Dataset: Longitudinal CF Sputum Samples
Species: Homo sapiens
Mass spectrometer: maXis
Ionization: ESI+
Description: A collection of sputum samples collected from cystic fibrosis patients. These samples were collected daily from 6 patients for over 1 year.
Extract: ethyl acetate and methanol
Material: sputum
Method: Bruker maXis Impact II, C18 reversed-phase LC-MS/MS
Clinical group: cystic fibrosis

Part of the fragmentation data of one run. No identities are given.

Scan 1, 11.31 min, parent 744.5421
124.999   3, 146.980   5, 184.073   100, 185.076   2, 186.080   2, 251.098   3, 308.149   5, 339.283   2, 385.272   3, 603.535   5, 605.547   14, 606.564   4, 632.410   3, 683.496   9, 684.512   9, 685.520   3, 742.560   4, 744.539   41

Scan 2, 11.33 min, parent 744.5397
146.983   4, 184.074   100, 185.078   3, 290.137   2, 308.149   13, 309.151   3, 341.310   3, 460.270   2, 572.393   5, 603.536   10, 605.547   11, 606.552   4, 683.500   8, 684.519   11, 685.517   4, 742.526   8, 742.567   6, 744.538   62

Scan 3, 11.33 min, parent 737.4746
166.091   4, 184.073   56, 244.137   5, 262.137   5, 280.151   7, 282.109   4, 288.124   5, 290.143   11, 306.137   9, 308.149   75, 309.158   7, 310.153   3, 315.031   4, 324.145   4, 326.160   7, 735.508   6, 735.568   5, 737.475   100

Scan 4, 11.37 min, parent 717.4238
86.122   3, 143.035   3, 149.131   3, 184.072   100, 234.223   3, 241.189   3, 255.121   3, 340.288   3, 441.211   5, 442.233   3, 497.278   39, 498.275   10, 499.281   3, 577.518   7, 713.572   3, 714.551   9, 715.545   7, 717.422   12

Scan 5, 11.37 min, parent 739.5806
146.982   12, 164.005   11, 184.071   14, 193.157   6, 244.129   9, 262.143   19, 280.148   6, 288.120   9, 290.130   6, 308.149   100, 309.153   12, 310.147   8, 326.165   8, 475.293   6, 537.520   12, 683.490   15, 684.490   6, 737.471   12

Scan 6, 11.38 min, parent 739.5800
164.005   6, 184.073   24, 244.134   9, 262.145   8, 290.141   12, 306.128   8, 308.148   100, 309.150   15, 326.166   18, 327.170   6, 377.165   5, 420.276   5, 537.528   10, 681.489   5, 682.504   6, 683.485   12, 737.478   10, 739.571   7

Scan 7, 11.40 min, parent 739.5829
146.980   14, 184.072   19, 244.127   8, 251.088   26, 269.108   5, 280.152   20, 290.135   19, 306.139   7, 307.133   6, 308.148   100, 309.153   18, 326.157   13, 366.155   6, 537.525   7, 683.499   33, 693.467   5, 737.488   7, 737.558   8

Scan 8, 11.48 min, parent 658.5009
110.067   5, 190.123   4, 225.075   6, 226.089   4, 227.137   4, 252.205   4, 415.242   4, 432.233   9, 465.294   5, 544.359   19, 545.411   5, 546.375   18, 547.367   4, 547.393   6, 655.613   5, 656.484   39, 656.627   7, 658.498   100

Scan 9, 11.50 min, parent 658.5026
191.067   3, 225.075   10, 227.090   5, 264.131   5, 265.122   4, 320.105   5, 340.218   2, 432.235   10, 433.248   3, 434.251   14, 544.365   18, 545.365   14, 546.370   33, 547.379   14, 655.488   4, 656.488   37, 656.636   3, 658.500   100

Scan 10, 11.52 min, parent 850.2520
184.074   71, 223.065   18, 225.045   12, 297.085   14, 299.060   41, 300.082   11, 341.016   18, 355.071   100, 356.068   33, 357.067   43, 359.026   40, 360.030   16, 371.098   55, 372.097   25, 373.085   18, 429.089   38, 445.125   20, 848.633   12

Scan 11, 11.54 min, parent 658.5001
122.108   2, 207.065   2, 225.077   4, 227.090   4, 236.128   2, 245.221   2, 264.127   2, 265.129   2, 434.249   7, 435.269   3, 544.362   2, 546.375   18, 547.381   10, 548.380   4, 655.496   2, 656.483   6, 656.624   5, 658.499   100

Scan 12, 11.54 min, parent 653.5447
77.967   4, 117.063   4, 140.067   3, 163.112   11, 182.129   4, 190.126   5, 192.140   14, 220.092   3, 234.111   3, 236.129   16, 254.140   4, 255.119   3, 264.123   100, 265.127   16, 282.134   34, 283.133   9, 544.347   4, 544.368   6

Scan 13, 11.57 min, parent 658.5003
145.059   1, 190.122   2, 192.140   1, 225.080   1, 227.095   5, 236.126   2, 264.130   2, 265.124   4, 265.159   2, 416.240   1, 434.249   6, 434.306   2, 546.376   16, 547.379   9, 655.481   3, 656.486   3, 656.621   3, 658.500   100

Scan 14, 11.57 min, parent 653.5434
177.120   5, 190.118   6, 190.190   5, 191.126   5, 192.136   18, 218.117   8, 227.186   5, 236.131   22, 239.145   5, 254.139   5, 255.157   5, 264.123   100, 265.132   14, 266.137   7, 282.131   21, 283.204   5, 284.132   5, 323.148   5

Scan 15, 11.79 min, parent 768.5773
164.011   9, 184.073   100, 339.286   8, 341.301   6, 361.283   8, 577.504   5, 625.518   8, 626.525   10, 627.538   19, 628.541   6, 629.553   10, 630.556   5, 630.584   8, 707.507   7, 710.520   9, 725.510   6, 766.578   6, 768.588   14

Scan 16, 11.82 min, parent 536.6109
97.065   5, 111.112   5, 125.088   6, 149.136   5, 169.037   5, 219.143   7, 249.176   7, 253.266   5, 256.274   4, 264.273   11, 265.278   4, 282.276   5, 283.279   4, 285.330   5, 363.166   5, 365.258   6, 381.199   5, 536.612   100

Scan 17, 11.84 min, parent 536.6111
205.084   3, 231.214   3, 232.208   3, 264.267   6, 274.267   2, 282.278   3, 284.325   5, 285.323   4, 294.133   2, 299.307   4, 377.193   3, 389.192   2, 411.226   2, 418.263   2, 475.338   2, 495.252   2, 533.387   2, 536.611   100

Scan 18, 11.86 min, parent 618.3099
137.056   7, 149.060   7, 226.942   6, 233.075   6, 248.013   5, 315.056   35, 317.051   10, 333.065   57, 335.061   19, 336.066   9, 521.225   100, 522.232   9, 523.228   28, 524.223   9, 540.018   5, 577.286   7, 579.288   5, 616.578   11

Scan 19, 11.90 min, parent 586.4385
163.114   8, 177.084   6, 181.084   6, 263.123   6, 268.139   7, 282.159   7, 362.192   9, 363.204   6, 417.312   7, 418.252   24, 419.260   12, 474.312   100, 475.315   17, 530.371   30, 530.451   6, 531.389   9, 532.468   7, 586.435   19

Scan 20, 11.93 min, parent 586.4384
121.104   6, 169.049   5, 226.110   6, 261.014   5, 306.141   6, 334.163   4, 342.222   6, 362.182   24, 363.196   5, 418.251   45, 419.248   14, 474.314   100, 475.313   34, 530.378   37, 530.503   5, 531.376   7, 532.370   5, 586.430   9

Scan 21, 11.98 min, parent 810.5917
124.999   6, 146.983   10, 164.992   9, 184.075   100, 245.137   6, 604.585   7, 605.561   6, 625.508   7, 626.528   9, 627.537   7, 628.544   11, 746.494   10, 749.513   7, 750.516   22, 751.530   30, 752.533   7, 808.574   42, 810.597   24

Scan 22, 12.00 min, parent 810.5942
81.069   7, 137.096   6, 146.983   36, 184.073   100, 185.074   8, 577.443   6, 625.507   30, 626.521   6, 627.534   19, 628.547   16, 743.575   7, 749.496   15, 749.569   6, 750.501   6, 751.614   7, 752.514   5, 808.594   19, 810.599   31

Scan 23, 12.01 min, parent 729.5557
146.983   27, 151.114   8, 184.073   100, 263.235   9, 264.268   46, 265.269   13, 282.276   8, 337.272   59, 338.275   17, 339.288   38, 341.297   9, 373.089   8, 392.288   10, 523.478   15, 545.458   30, 546.461   11, 548.529   9, 587.534   15

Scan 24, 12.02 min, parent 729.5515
184.073   100, 252.265   7, 264.266   43, 265.271   11, 337.269   36, 338.274   8, 339.286   30, 340.290   7, 392.302   6, 523.486   11, 530.523   8, 545.458   11, 548.535   14, 589.540   6, 669.437   16, 710.581   6, 725.562   5, 726.541   9

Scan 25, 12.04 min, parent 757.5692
146.981   12, 184.072   100, 184.120   6, 185.074   6, 194.997   5, 223.064   4, 300.067   5, 355.067   5, 390.307   4, 549.490   4, 571.466   7, 573.480   9, 695.440   4, 695.476   4, 696.448   6, 697.465   5, 754.551   8, 757.569   61

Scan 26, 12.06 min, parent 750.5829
145.997   9, 146.983   12, 164.009   12, 184.073   98, 185.076   8, 186.073   7, 307.305   10, 389.303   10, 549.489   11, 571.464   8, 606.558   7, 707.495   8, 708.501   7, 709.499   7, 747.510   7, 747.592   9, 748.516   7, 750.581   100

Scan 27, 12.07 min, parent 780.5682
124.128   8, 133.086   9, 146.982   20, 184.074   100, 185.076   10, 389.310   10, 392.317   12, 575.503   9, 599.506   23, 600.504   9, 638.567   12, 721.482   11, 723.485   14, 733.522   11, 735.586   9, 777.550   27, 778.568   23, 780.575   11

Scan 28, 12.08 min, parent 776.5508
146.982   6, 164.010   10, 184.074   100, 185.076   15, 267.085   4, 385.262   4, 597.485   5, 598.518   4, 731.494   10, 732.496   6, 733.502   5, 735.525   4, 772.508   4, 773.516   6, 773.561   4, 773.619   6, 774.530   9, 774.643   4

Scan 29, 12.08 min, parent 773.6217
120.981   3, 164.008   4, 184.073   100, 185.076   7, 239.093   3, 268.092   3, 285.096   5, 491.258   3, 589.551   3, 629.547   3, 630.561   4, 710.521   4, 711.522   4, 731.520   4, 733.505   5, 770.614   3, 771.518   3, 771.619   3

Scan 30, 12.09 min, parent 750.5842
121.099   8, 146.981   9, 164.010   12, 184.073   92, 185.082   8, 361.272   11, 385.273   11, 389.310   14, 549.480   6, 571.471   9, 587.530   8, 609.530   7, 613.553   6, 707.501   20, 747.494   7, 748.511   7, 748.623   7, 750.584   100

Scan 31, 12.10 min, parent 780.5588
146.987   38, 164.014   11, 184.074   100, 285.104   10, 351.316   10, 361.289   16, 387.289   14, 389.298   38, 503.286   11, 575.513   13, 599.518   11, 623.391   10, 637.551   10, 640.593   14, 723.510   24, 777.551   35, 778.555   19, 780.563   16

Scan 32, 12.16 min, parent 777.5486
146.983   12, 164.007   8, 184.074   100, 185.072   10, 264.263   8, 265.256   9, 285.095   7, 371.102   7, 387.288   6, 390.307   9, 420.329   5, 613.553   10, 721.477   7, 731.489   8, 733.495   7, 774.559   14, 775.534   10, 777.544   37

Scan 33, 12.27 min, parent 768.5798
145.998   7, 146.985   11, 164.007   23, 184.074   100, 265.066   9, 368.204   8, 480.338   9, 583.504   7, 605.540   9, 625.516   19, 627.536   17, 707.511   21, 708.508   12, 709.511   48, 710.511   8, 726.509   8, 766.559   20, 768.585   42

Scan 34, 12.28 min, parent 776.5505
104.105   4, 146.981   6, 164.011   6, 184.073   100, 186.078   8, 267.082   7, 389.300   6, 597.484   6, 637.564   6, 731.495   20, 732.522   5, 733.514   9, 772.517   9, 773.524   6, 773.628   6, 774.549   16, 774.625   6, 776.544   7

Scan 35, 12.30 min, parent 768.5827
146.980   6, 164.006   17, 184.073   100, 195.001   8, 350.193   10, 480.333   8, 605.557   7, 627.529   11, 628.541   7, 630.554   6, 697.536   6, 707.502   14, 709.510   28, 710.520   7, 725.504   6, 726.513   6, 766.558   16, 768.574   24

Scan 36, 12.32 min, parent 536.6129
213.097   1, 233.077   2, 237.120   1, 245.230   2, 253.256   1, 264.267   4, 280.273   1, 282.279   15, 284.336   3, 291.237   1, 299.303   1, 311.376   1, 351.227   2, 386.173   1, 402.987   2, 475.284   1, 534.388   2, 536.611   100

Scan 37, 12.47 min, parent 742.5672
146.983   4, 164.007   12, 184.073   100, 185.075   9, 467.377   5, 559.502   6, 577.517   5, 603.529   6, 604.528   5, 605.547   14, 671.602   5, 672.625   4, 682.476   5, 683.490   23, 684.497   13, 739.495   5, 740.538   7, 742.560   10

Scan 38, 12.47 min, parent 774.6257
104.106   2, 164.010   4, 184.072   100, 185.074   6, 193.081   3, 195.008   3, 209.079   2, 385.275   2, 392.274   2, 612.529   2, 633.521   3, 731.491   4, 732.519   2, 733.507   3, 771.625   3, 772.522   12, 772.551   9, 772.604   13

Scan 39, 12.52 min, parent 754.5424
146.981   14, 164.011   9, 184.073   100, 327.289   6, 361.266   6, 364.255   9, 389.299   7, 390.326   6, 391.281   6, 549.484   15, 571.464   13, 572.471   9, 573.482   8, 613.555   7, 695.466   8, 707.494   6, 752.565   6, 754.535   21

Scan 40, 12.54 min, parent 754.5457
93.068   11, 146.981   26, 164.008   13, 184.073   100, 339.283   8, 361.284   16, 389.308   19, 392.296   17, 549.493   10, 551.496   11, 572.472   17, 613.547   16, 695.464   33, 696.455   8, 697.474   17, 707.508   9, 751.566   13, 754.535   21

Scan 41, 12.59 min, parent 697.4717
160.983   8, 184.072   26, 237.112   8, 281.238   7, 325.195   8, 333.196   12, 369.348   7, 436.195   7, 495.449   7, 510.331   7, 514.466   16, 515.460   8, 560.498   100, 561.508   35, 562.513   15, 562.563   6, 570.505   8, 638.443   9

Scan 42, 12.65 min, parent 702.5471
81.070   4, 109.101   3, 121.101   5, 123.122   3, 183.898   4, 184.073   100, 207.135   3, 266.285   4, 299.102   4, 335.225   10, 335.410   3, 339.288   42, 340.294   16, 341.298   3, 364.264   14, 561.519   4, 700.568   4, 702.541   10

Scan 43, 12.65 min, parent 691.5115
171.061   6, 190.971   7, 197.152   8, 224.070   8, 242.078   7, 243.088   6, 255.217   7, 264.274   11, 465.238   6, 577.363   22, 579.391   14, 619.396   6, 675.460   7, 688.450   6, 689.492   100, 689.554   6, 689.627   6, 691.510   64

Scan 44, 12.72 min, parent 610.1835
167.056   32, 221.089   12, 225.039   14, 239.095   38, 267.001   19, 268.016   10, 281.052   11, 285.009   29, 299.064   46, 304.019   11, 355.070   100, 356.068   56, 357.065   20, 358.068   11, 400.992   18, 416.027   11, 418.993   23, 490.060   11

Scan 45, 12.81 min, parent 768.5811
146.981   15, 164.008   18, 184.073   100, 185.077   6, 195.000   11, 563.530   7, 605.533   4, 606.555   4, 625.525   6, 627.530   12, 628.531   5, 629.540   4, 707.502   13, 709.512   12, 710.528   4, 725.494   7, 766.563   12, 768.573   13

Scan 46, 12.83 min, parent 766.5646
120.968   14, 146.981   27, 164.006   22, 184.073   100, 185.084   9, 563.533   12, 603.542   8, 625.518   16, 627.540   10, 628.548   7, 629.540   5, 645.539   5, 707.496   22, 709.513   42, 710.500   8, 725.505   6, 764.593   6, 766.563   27

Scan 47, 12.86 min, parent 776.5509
146.984   5, 164.007   9, 184.073   100, 361.269   5, 389.299   7, 478.346   4, 597.496   5, 721.470   19, 722.488   4, 731.487   8, 732.499   5, 733.515   12, 773.525   6, 773.618   5, 774.534   11, 774.591   7, 774.621   9, 776.558   9

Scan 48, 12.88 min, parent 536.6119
123.114   2, 223.093   1, 249.105   2, 252.259   1, 252.285   2, 264.269   3, 280.266   2, 281.292   7, 281.334   2, 282.280   13, 283.288   4, 285.333   4, 307.192   2, 309.293   2, 349.115   3, 483.305   2, 533.496   2, 536.611   100

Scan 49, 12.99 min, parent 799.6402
146.976   4, 164.006   7, 179.112   4, 184.074   100, 185.991   5, 195.004   5, 461.272   4, 592.576   5, 655.573   5, 736.551   4, 737.551   9, 738.553   7, 758.525   5, 759.540   6, 796.519   13, 796.614   21, 797.543   14, 797.639   7

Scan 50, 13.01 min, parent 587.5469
97.102   9, 121.100   10, 125.002   8, 125.091   7, 137.108   10, 166.166   5, 178.118   6, 255.232   7, 283.266   7, 325.183   7, 338.052   5, 359.231   6, 519.333   5, 529.349   6, 585.484   10, 585.604   8, 587.543   100

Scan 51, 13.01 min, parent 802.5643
117.097   7, 146.979   19, 164.006   13, 173.157   6, 184.073   100, 185.078   14, 353.299   7, 389.301   6, 416.295   6, 601.516   9, 623.492   7, 747.486   24, 757.513   10, 758.551   7, 759.522   6, 799.530   7, 800.555   13, 802.564   9

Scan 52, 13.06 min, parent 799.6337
120.965   10, 146.978   8, 164.007   10, 184.073   100, 185.077   14, 186.079   5, 195.002   18, 592.576   7, 655.568   6, 656.562   4, 736.528   5, 737.543   16, 738.521   7, 759.539   5, 796.512   11, 796.621   9, 797.521   7, 797.630   9

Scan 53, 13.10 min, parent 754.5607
146.984   10, 164.008   4, 184.073   100, 185.075   4, 337.277   5, 361.273   15, 363.292   9, 389.305   4, 392.291   8, 549.491   3, 571.469   9, 572.474   4, 611.543   3, 613.550   9, 614.553   8, 695.466   7, 697.504   3, 751.547   4

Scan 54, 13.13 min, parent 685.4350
141.056   2, 177.047   2, 184.076   4, 222.068   2, 307.309   2, 317.214   2, 318.205   2, 496.255   2, 513.447   2, 554.345   2, 556.379   2, 608.395   6, 609.426   2, 610.384   2, 665.487   2, 666.498   2, 683.430   2, 685.436   100

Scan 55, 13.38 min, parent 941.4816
292.096   11, 341.301   14, 357.162   13, 359.164   100, 360.165   27, 361.197   10, 366.132   13, 465.088   10, 495.157   32, 496.172   9, 549.233   10, 601.232   9, 605.549   11, 627.537   10, 699.464   11, 700.472   15, 767.441   10, 941.471   12

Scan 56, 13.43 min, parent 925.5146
627.535   2, 922.009   100, 923.009   30, 925.514   11

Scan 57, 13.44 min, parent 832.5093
129.099   21, 203.100   100, 240.134   11, 331.196   26, 468.302   11, 558.315   11, 603.534   23, 627.534   15, 651.534   33, 672.400   13, 689.017   13, 758.853   11, 768.147   12, 799.471   21, 805.584   13, 828.109   13, 830.700   16, 832.518   43

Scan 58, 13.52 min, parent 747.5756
101.069   8, 159.080   7, 173.127   7, 184.072   27, 185.078   7, 575.502   7, 587.311   9, 603.538   15, 604.541   18, 605.549   100, 606.549   39, 695.380   6, 719.542   7, 719.891   19, 721.239   6, 734.062   7, 744.436   6, 744.576   8
